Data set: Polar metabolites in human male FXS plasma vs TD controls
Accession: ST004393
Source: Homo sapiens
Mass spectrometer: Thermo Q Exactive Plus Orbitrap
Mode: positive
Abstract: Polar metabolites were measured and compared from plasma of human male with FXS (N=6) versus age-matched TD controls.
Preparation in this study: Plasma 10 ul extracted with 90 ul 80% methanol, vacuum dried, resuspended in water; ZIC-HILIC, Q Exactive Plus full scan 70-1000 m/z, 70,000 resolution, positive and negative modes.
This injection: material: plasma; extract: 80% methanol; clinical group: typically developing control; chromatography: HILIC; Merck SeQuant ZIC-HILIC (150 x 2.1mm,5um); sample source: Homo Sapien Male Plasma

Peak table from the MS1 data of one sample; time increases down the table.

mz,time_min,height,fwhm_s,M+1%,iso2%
127.087,0.10,3.4e5,7,-,-
203.102,0.10,3.9e4,10,-,-
233.043,0.15,4.8e4,13,-,-
424.363,0.19,3.1e4,12,-,-
169.068,0.22,5.8e4,36,-,-
227.117,0.22,4.6e4,43,-,-
165.077,0.22,3.8e4,13,-,-
82.066,0.22,3.7e4,12,-,-
136.067,0.24,5.4e4,17,-,-
223.074,0.24,4.5e4,32,-,-
251.248,0.24,3.6e4,9,-,-
252.144,0.27,4.5e4,16,-,-
138.091,0.27,4.4e4,45,-,-
119.118,0.27,4.2e4,58,-,-
182.165,0.27,4.2e4,20,-,-
178.086,0.27,3.4e4,6,-,-
196.133,0.27,3.4e4,25,-,-
156.138,0.27,3.4e4,14,-,-
91.055,0.29,2.3e5,26,-,-
72.081,0.34,4.0e5,42,-,-
393.297,0.34,4.5e4,30,-,-
224.103,0.34,4.2e4,14,-,-
283.175,0.34,3.6e4,12,-,-
118.082,0.36,1.0e5,30,-,-
177.138,0.36,4.4e4,23,-,-
198.001,0.36,4.0e4,19,-,-
145.985,0.36,3.5e4,20,-,-
139.988,0.36,3.3e4,10,-,-
239.211,0.39,4.5e4,38,-,-
101.060,0.39,4.4e4,13,-,-
178.108,0.39,4.3e4,36,-,-
174.102,0.39,4.1e4,10,-,-
130.164,0.39,3.7e4,9,-,-
163.133,0.39,3.2e4,9,-,-
127.050,0.41,2.3e5,12,-,-
163.050,0.41,5.2e4,23,-,-
204.123,0.41,5.0e4,38,-,-
332.331,0.41,4.0e4,20,-,-
128.090,0.41,3.5e4,7,-,-
220.061,0.41,3.4e4,20,-,-
